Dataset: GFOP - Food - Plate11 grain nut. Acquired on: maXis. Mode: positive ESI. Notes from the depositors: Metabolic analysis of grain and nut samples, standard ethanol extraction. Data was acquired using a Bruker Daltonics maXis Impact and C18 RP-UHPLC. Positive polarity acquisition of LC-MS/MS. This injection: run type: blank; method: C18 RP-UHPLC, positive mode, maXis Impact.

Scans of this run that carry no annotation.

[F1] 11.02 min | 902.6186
(99.0795 2) | (157.1221 2) | (175.1323 2) | (186.1222 4) | (215.1431 2) | (447.2950 3) | (505.3322 3) | (563.3824 2) | (621.4094 2) | (902.6218 100)

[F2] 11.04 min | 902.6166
(117.0907 4) | (429.2849 3) | (621.4158 6) | (679.4579 4) | (737.5015 3) | (902.6200 100)

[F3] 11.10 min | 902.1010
(87.0437 3) | (99.0789 3) | (200.1213 2) | (258.1630 2) | (417.2460 2) | (475.2855 4) | (533.3372 4) | (534.3364 2) | (707.4510 4) | (708.4925 2) | (765.4902 3) | (899.6138 2) | (900.1348 2) | (902.0989 100)

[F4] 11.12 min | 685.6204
(105.0691 11) | (384.3264 51) | (385.3289 19) | (386.3425 100) | (387.3434 23) | (401.3538 27) | (402.3531 11) | (403.3696 20) | (513.2589 20) | (514.2647 9) | (569.3221 15) | (625.3837 9) | (667.6161 17) | (668.6202 13)

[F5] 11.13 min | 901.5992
(87.0446 2) | (157.1224 2) | (200.1181 2) | (359.2085 3) | (417.2437 3) | (475.2829 2) | (533.3308 3) | (591.3834 3) | (649.4056 2) | (707.4534 2) | (765.5063 2) | (824.5400 2) | (899.1231 5) | (901.5973 100)

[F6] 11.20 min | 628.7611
(447.2960 4) | (496.3246 3) | (505.3353 3) | (621.4235 5) | (625.3901 5) | (626.3964 3) | (628.7610 100)

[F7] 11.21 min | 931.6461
(157.1193 4) | (215.1411 2) | (389.2502 2) | (505.3348 2) | (621.4229 2) | (738.5218 3) | (931.6412 100)

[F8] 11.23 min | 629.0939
(438.2865 4) | (505.3320 4) | (626.4020 3) | (629.0943 100)

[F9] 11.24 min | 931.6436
(117.0905 3) | (175.1322 2) | (200.1243 2) | (313.2022 2) | (679.4643 2) | (707.4612 2) | (795.5433 2) | (931.6397 100)

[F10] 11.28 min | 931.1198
(117.0912 3) | (157.1264 2) | (417.2582 2) | (447.2990 2) | (475.2868 4) | (533.3290 3) | (563.3746 2) | (649.4131 3) | (707.4543 3) | (737.5085 2) | (765.5012 2) | (823.5151 2) | (928.6447 2) | (931.1202 100)

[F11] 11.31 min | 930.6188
(87.0450 3) | (99.0794 3) | (157.1209 2) | (200.1206 2) | (417.2479 2) | (533.3273 2) | (591.3762 2) | (649.4202 3) | (707.4678 2) | (765.4891 2) | (823.5419 2) | (928.1393 2) | (928.6349 2) | (930.6168 100)

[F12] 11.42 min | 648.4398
(313.2018 4) | (337.1014 4) | (447.2868 4) | (496.3325 3) | (554.3795 3) | (621.4161 3) | (648.4406 100)

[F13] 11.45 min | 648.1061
(244.1690 3) | (380.2467 3) | (389.2514 2) | (409.2719 2) | (467.3080 2) | (505.3315 3) | (648.1047 100)

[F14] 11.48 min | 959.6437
(117.0910 3) | (157.1241 4) | (475.2892 4) | (533.3342 2) | (649.4180 6) | (707.4553 4) | (765.4872 2) | (821.5372 2) | (957.1638 6) | (957.6794 3) | (959.6387 100)

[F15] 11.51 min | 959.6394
(117.0910 2) | (175.1324 2) | (417.2449 2) | (447.2941 2) | (475.2920 2) | (591.3716 3) | (621.4055 2) | (765.5020 3) | (881.5674 2) | (957.1633 3) | (957.6572 3) | (959.6384 100)

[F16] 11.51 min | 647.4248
(409.2649 6) | (467.3144 8) | (505.3427 4) | (632.0796 5) | (632.7596 6) | (647.4218 100)

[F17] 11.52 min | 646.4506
(389.2643 75) | (467.3074 100)

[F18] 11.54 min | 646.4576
(313.1963 76) | (380.2498 86) | (409.2568 84) | (438.2859 76) | (505.3358 100) | (621.4130 83) | (622.4269 86) | (632.0873 94)

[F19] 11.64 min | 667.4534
(622.0282 5) | (667.4473 100)

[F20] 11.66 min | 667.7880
(409.2711 3) | (467.3081 3) | (651.4314 4) | (667.7866 100)

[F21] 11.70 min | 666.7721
(447.2959 5) | (496.3327 8) | (505.3337 6) | (646.4272 9) | (651.4409 7) | (666.7704 100)

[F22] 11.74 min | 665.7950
(136.0643 100) | (186.1214 62) | (409.2596 77) | (438.2871 79) | (447.2939 100) | (496.3407 86) | (663.4732 64)

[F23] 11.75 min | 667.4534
(186.1216 1) | (380.2487 1) | (389.2492 1) | (423.2667 1) | (447.2900 1) | (475.2890 1) | (496.3255 1) | (510.3260 1) | (554.3698 2) | (651.7645 2) | (667.4517 100)

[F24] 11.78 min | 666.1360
(380.2500 85) | (651.7678 100)

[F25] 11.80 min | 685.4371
(684.4039 2) | (685.4344 100)

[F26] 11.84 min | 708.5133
(439.1995 10) | (495.2665 56) | (496.2679 23) | (497.2732 7) | (551.2696 8) | (551.3286 92) | (552.3325 28) | (553.3408 5) | (607.3912 91) | (608.3948 47) | (609.3948 8) | (663.4537 100) | (664.4563 41) | (665.4670 14)

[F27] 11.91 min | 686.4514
(670.7897 10) | (671.1108 7) | (683.3751 6) | (686.4503 100)

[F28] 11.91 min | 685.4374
(671.4619 8) | (685.4394 100)

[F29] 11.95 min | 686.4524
(670.7832 4) | (671.1123 6) | (671.4546 5) | (686.4525 100)

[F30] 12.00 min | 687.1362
(409.2682 2) | (438.2924 2) | (670.7794 3) | (671.1121 4) | (685.4362 15) | (687.1343 100)

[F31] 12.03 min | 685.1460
(447.2974 65) | (467.3042 100) | (505.3363 62) | (670.7869 61) | (679.4617 66) | (683.4428 58)

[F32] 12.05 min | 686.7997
(371.2403 2) | (409.2662 2) | (438.2820 2) | (467.3058 2) | (670.7880 2) | (679.4560 2) | (686.7988 100)

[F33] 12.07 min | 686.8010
(409.2687 3) | (438.2899 2) | (447.2957 2) | (496.3300 2) | (505.3363 2) | (525.3528 2) | (679.4551 2) | (686.8031 100)

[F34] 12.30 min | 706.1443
(175.1294 4) | (706.1471 100)

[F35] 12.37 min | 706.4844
(438.2869 3) | (706.4830 100)

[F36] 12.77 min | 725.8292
(685.4392 5) | (723.5275 5) | (725.8292 100)

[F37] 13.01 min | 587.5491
(587.4701 3) | (587.5509 100)
